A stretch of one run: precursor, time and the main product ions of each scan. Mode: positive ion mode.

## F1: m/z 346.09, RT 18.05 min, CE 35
328.14 100
340.42 46
264.43 41
310.04 36
286.10 33
339.44 28
327.20 28
259.13 28
316.01 21
263.12 17
250.65 16
281.08 14
300.21 12
211.15 12
329.19 11
134.98 11
165.98 10
158.11 10
229.95 9
276.23 9
144.51 8
115.94 8

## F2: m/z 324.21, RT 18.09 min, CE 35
268.10 100
211.97 3

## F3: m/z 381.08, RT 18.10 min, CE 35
362.89 100
200.95 79
218.95 42
290.43 41
334.70 38
336.81 33
318.97 29
345.04 27
250.90 22
299.10 19
317.01 18
252.01 16
353.20 15
363.98 15
186.80 14
307.94 13
335.51 13
225.07 12
308.66 11
332.71 10
273.28 10
330.76 10

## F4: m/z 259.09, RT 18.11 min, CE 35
129.95 100
241.01 5

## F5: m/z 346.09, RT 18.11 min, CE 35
328.22 100
184.07 63
281.20 55
314.14 53
340.63 38
280.20 33
327.58 31
299.79 29
214.06 28
285.97 27
298.13 23
303.10 21
263.21 20
240.04 15
272.42 14
259.28 14
255.45 13
109.97 12
270.10 12
118.97 11
217.64 11
219.90 10

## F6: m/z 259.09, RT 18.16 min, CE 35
129.88 100
241.10 3

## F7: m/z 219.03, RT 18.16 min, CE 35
201.01 100
191.03 83
173.01 37
202.05 20
159.13 12
203.05 11
176.99 10
89.93 9
182.83 8
175.06 6
133.01 5
108.92 3
162.98 3
210.05 3
157.03 3
94.81 3
120.89 3
178.02 2
154.84 2
205.03 2

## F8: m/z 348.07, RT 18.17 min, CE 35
185.95 100
330.15 84
227.06 78
312.04 50
329.40 49
336.75 45
301.78 37
271.06 26
135.98 25
259.30 22
258.06 22
313.04 21
304.19 20
267.85 19
276.01 18
217.95 17
331.09 15
320.00 15
212.90 13
302.47 13
191.96 12
280.90 11

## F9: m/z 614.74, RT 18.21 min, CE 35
597.30 100
596.26 50
429.20 39
420.18 37
517.15 37
371.26 34
463.24 31
452.34 28
485.13 24
486.04 24
465.22 24
355.19 23
456.16 22
323.21 20
341.37 18
494.24 18
298.91 17
422.04 17
434.34 15
469.37 14
552.51 14
422.99 12

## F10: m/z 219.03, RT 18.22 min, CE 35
201.04 100
191.03 94
172.97 31
201.99 17
158.94 15
203.06 11
176.98 11
182.98 10
163.04 9
174.96 9
145.03 8
89.93 8
133.02 6
154.79 6
173.89 5
200.02 4
148.97 4
151.10 4
120.81 3
130.97 3
136.91 3
210.05 3

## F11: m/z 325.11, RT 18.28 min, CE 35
268.14 100
269.15 22
288.92 5
212.05 3

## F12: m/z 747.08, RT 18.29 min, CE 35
648.96 100
617.81 88
703.02 78
482.99 62
606.80 60
613.76 47
377.42 29
571.72 28
554.89 20
544.51 18
268.11 17
604.79 16
528.37 13

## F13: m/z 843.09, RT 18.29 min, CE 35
825.67 100
750.67 65
713.72 30
824.01 19
644.33 18

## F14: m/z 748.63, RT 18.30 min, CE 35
556.19 100
613.99 48
547.10 46
731.13 20

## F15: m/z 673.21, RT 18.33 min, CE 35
481.07 100
429.05 71
396.56 44
575.06 43
358.41 42
610.11 37
486.80 37
479.39 22
504.83 18
444.68 15

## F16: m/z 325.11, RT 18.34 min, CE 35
268.13 100
269.21 26
288.90 6
211.99 3

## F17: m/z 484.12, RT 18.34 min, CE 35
355.16 100
466.12 4

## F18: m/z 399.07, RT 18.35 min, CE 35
250.08 100
380.92 45
298.04 35
379.01 18
358.00 6
362.94 5
339.13 5
343.15 5
371.10 4
353.18 3
389.22 3
162.90 2
264.07 2
360.91 2
182.20 2
283.36 2

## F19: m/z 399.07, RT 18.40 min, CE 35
250.08 100
380.98 33
297.98 32
379.04 23
358.09 12
371.05 8
338.81 7
362.96 5
218.92 4
353.26 4
301.15 4
308.85 4
382.39 4
190.96 3
264.00 3
279.37 3
379.98 3
345.12 3
343.48 3
205.02 2
265.27 2
207.37 2

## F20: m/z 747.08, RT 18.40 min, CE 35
700.60 100
617.74 94
747.02 70
726.74 63
656.79 51
392.62 48
649.07 26
415.29 25

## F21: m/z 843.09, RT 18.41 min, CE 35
796.27 100
668.36 89
826.26 88
613.14 82
782.59 54
710.88 50

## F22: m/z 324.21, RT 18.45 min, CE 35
268.10 100
212.09 3

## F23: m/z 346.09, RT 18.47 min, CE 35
328.10 100
281.20 50
339.69 47
184.07 35
286.26 29
327.00 20
271.29 17
328.93 15
337.25 15
315.77 13
233.35 11
232.14 10
314.23 10
202.21 8
285.61 8
310.29 7
311.09 7
138.00 6
299.96 6
156.15 6
163.02 6
325.84 5

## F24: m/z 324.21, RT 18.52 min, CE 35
268.11 100
212.05 3

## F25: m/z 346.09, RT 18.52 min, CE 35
328.11 100
300.17 37
281.26 36
327.29 36
285.86 31
184.03 28
318.13 24
339.56 17
274.18 16
334.59 16
309.99 16
149.21 15
235.35 14
199.12 13
314.20 12
311.26 11
280.04 11
135.92 10
302.62 10
325.80 10
230.87 10
272.26 8

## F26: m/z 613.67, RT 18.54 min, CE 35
355.11 100
514.97 85
484.09 78
409.30 59
538.54 59
569.15 51
439.15 51
595.87 49
451.92 39
366.09 32
550.91 23
584.31 21
522.04 20
402.29 18
559.82 15
253.05 15
597.02 15
595.09 14
424.89 13
379.54 10
433.06 9
485.03 7

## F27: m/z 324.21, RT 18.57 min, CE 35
268.14 100
212.00 3

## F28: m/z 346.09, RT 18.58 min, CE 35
328.14 100
286.02 26
281.07 26
299.28 21
340.02 20
184.06 18
214.06 12
231.12 11
299.89 9
303.20 7
232.41 7
240.12 6
301.18 6
329.02 6
325.91 6
313.42 5
310.14 5
314.29 5
120.66 5
147.87 5
284.30 5
203.28 4

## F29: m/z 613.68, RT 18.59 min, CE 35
484.10 100
569.34 47
596.23 42
515.65 32
485.00 23
593.01 21
444.25 17
596.99 17
463.35 16
354.98 15
594.24 14
370.44 14
439.02 12
516.65 11
595.07 9
372.26 9
468.36 8
425.91 8
223.24 7
451.00 5
538.16 5

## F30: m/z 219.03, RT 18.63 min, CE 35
200.99 100
191.01 97
173.01 37
89.89 17
202.06 16
158.90 12
177.08 7
183.92 7
163.07 7
182.83 7
146.98 6
203.02 6
120.81 6
157.00 5
73.84 5
200.10 5
140.94 5
130.87 5
114.86 5
209.55 5
149.06 4
154.87 4

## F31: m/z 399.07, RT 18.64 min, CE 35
250.12 100
381.01 59
298.17 52
379.05 29
362.90 24
361.14 7
338.73 7
309.04 6
342.97 5
182.06 5
357.89 5
335.92 4
219.07 4
386.53 4
317.28 4
264.16 3
288.35 3
371.21 2
353.16 2
265.04 2
339.74 2
269.95 2

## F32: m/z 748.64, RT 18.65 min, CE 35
619.79 100
596.73 67
679.52 56
617.82 27
738.63 26
555.00 22

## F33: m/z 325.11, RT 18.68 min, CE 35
268.13 100
269.14 25
288.82 5
212.07 4

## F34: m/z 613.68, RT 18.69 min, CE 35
594.99 100
355.05 62
597.30 51
484.11 50
515.69 44
465.50 39
309.34 35
485.09 31
411.07 28
466.21 24
496.62 15
523.27 13
437.60 13
486.44 12
565.90 12
307.25 12
333.10 12
456.08 11
432.05 11
569.50 10
440.01 10
514.75 9

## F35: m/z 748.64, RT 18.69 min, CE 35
649.83 100
573.66 24
376.03 21
425.99 17
555.78 4

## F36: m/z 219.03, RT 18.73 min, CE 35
190.95 100
200.92 96
172.91 46
89.80 20
202.15 17
177.12 10
159.01 10
117.82 8
73.90 8
183.02 7
203.21 6
189.27 6
184.02 6
175.07 5
132.98 4
163.04 4
144.86 4
174.33 4
186.83 3
164.92 3
148.09 3
156.92 3

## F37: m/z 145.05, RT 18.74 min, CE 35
126.82 100
98.97 25
84.84 3

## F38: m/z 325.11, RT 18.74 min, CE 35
268.12 100
269.15 26
288.83 5
211.99 3

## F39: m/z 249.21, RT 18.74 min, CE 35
172.94 100
230.94 40
114.84 29
116.89 16
189.01 9
100.86 8
202.96 8
175.01 7
232.09 6
219.07 5
205.04 5
193.10 4
213.23 3
221.11 3
151.03 3
144.74 2

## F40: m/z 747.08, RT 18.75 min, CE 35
730.85 100
708.50 68
623.96 63
241.22 54
611.85 45
538.69 25
645.04 25

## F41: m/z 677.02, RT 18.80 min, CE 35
657.19 100
579.18 97
496.72 77
641.10 71
421.81 64
658.76 57
649.75 49
548.07 37
484.83 31
514.70 31
338.08 26

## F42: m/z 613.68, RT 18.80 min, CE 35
484.29 100
596.40 96
355.10 76
356.26 71
597.11 70
505.20 65
595.27 61
515.04 55
296.03 47
439.95 44
522.95 41
525.57 36
438.97 30
468.25 29
253.13 28
307.61 28
581.63 28
576.32 25
409.27 25
417.14 24
475.26 20
486.07 15

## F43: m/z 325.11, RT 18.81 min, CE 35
268.14 100
269.07 25
288.93 6
212.06 3
307.05 2

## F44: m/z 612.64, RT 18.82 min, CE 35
460.17 100
305.41 83
563.60 61
308.32 44
351.00 42
569.13 40
477.90 39
304.29 34
514.93 32
551.12 29
552.86 22
450.88 20
221.05 19
401.10 15
355.05 12
594.92 11
279.05 11
502.54 8

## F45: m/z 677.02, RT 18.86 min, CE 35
496.70 100
483.97 98
658.24 95
579.01 86
657.13 62
666.85 46
514.10 41
235.27 37
381.08 34
240.32 25
543.05 25
570.54 23

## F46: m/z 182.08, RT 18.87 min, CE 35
164.92 100
136.05 26

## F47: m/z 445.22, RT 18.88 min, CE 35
308.01 100
290.06 90
272.09 19
426.98 16
187.13 9
408.95 7
398.99 5
138.07 3
146.01 3
339.02 3
355.20 3
282.95 2
210.90 2
270.77 2

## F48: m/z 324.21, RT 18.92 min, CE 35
268.11 100
212.11 4

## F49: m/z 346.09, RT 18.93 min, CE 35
339.61 100
328.03 69
183.75 23
310.16 22
327.16 19
221.82 16
333.70 16
230.23 13
168.13 11
269.37 9
121.13 9
271.04 9
153.93 9
285.47 9
246.00 8
134.17 7
207.93 7
300.08 7
302.13 6
232.33 5
148.88 5
289.40 5

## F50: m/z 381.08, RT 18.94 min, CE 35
362.82 100
375.02 82
219.13 63
360.89 56
335.19 48
200.96 43
308.30 26
290.80 25
251.94 22
325.12 20
336.85 20
345.07 19
369.01 17
344.30 17
353.56 17
251.01 17
351.02 16
285.09 16
339.87 14
235.09 14
363.43 14
317.81 13

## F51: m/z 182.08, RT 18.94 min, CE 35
164.93 100
135.95 27

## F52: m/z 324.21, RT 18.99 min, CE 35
268.13 100
212.03 3

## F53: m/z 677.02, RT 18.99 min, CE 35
495.90 100
659.72 71
353.47 49
497.46 49
245.20 47
656.83 42
649.47 40
496.86 37
589.99 30

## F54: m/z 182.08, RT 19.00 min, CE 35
164.91 100
135.96 26

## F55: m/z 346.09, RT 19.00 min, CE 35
328.25 100
339.67 80
184.00 70
327.26 62
286.02 47
281.17 41
264.59 41
175.11 36
338.28 34
273.89 31
299.60 25
315.86 21
115.97 20
333.78 18
309.97 18
283.31 17
187.92 17
261.30 17
328.96 16
302.08 15
170.11 15
232.18 14

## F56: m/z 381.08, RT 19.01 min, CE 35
363.12 100
200.94 59
218.93 51
308.38 33
321.05 31
294.21 24
361.17 19
290.89 16
314.68 15
281.02 15
337.00 14
353.50 14
335.17 13
182.03 11
218.19 11
265.04 10
321.85 10
342.99 9
352.41 9
277.94 9
348.85 9
306.67 9

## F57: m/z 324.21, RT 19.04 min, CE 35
268.14 100
212.02 3

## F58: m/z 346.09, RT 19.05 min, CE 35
327.95 100
339.70 39
281.42 31
334.26 30
285.98 24
184.07 19
304.80 16
247.07 14
300.12 14
165.96 12
252.14 11
316.31 11
237.40 11
282.20 11
257.15 11
322.49 11
232.18 11
115.86 10
310.18 10
235.63 10
309.56 9
249.11 8

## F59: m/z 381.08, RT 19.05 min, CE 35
363.07 100
200.97 92
308.51 84
219.00 54
371.83 54
335.04 46
290.66 34
360.86 33
342.90 24
303.16 19
319.05 19
320.90 17
251.29 15
305.23 15
199.27 14
345.01 14
278.28 12
336.13 11
284.96 11
252.26 11
338.97 10
270.82 9

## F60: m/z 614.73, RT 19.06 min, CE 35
516.85 100
356.07 79
485.71 44
469.28 43
597.07 42
307.53 42
301.40 41
433.08 38
596.41 33
524.64 30
570.28 23
513.86 20
415.16 17
493.71 17
440.25 16
553.05 12
270.82 8

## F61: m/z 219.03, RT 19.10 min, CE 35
200.93 100
191.01 61
173.00 39
201.94 14
89.87 10
176.78 9
163.00 8
203.14 6
73.99 6
156.83 6
158.85 5
178.96 4
148.96 4
132.77 4
134.92 4
144.93 3
171.09 3
117.93 3
146.88 3
161.05 3

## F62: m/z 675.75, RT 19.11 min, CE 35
495.04 100
658.29 63
543.36 46
478.73 43
611.74 43
539.56 38
632.32 37
430.35 37
392.73 34
640.31 34

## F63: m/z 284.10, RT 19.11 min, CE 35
151.94 100
266.14 5
243.08 4
265.46 4
275.08 3
268.19 2

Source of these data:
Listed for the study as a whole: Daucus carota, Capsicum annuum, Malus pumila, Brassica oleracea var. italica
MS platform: LTQ-FT (Thermo Fisher Scientific)
Run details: tissue: fruit; organism: Solanum melongena; isolate: KDRI2022_SE62_KP006
Dataset: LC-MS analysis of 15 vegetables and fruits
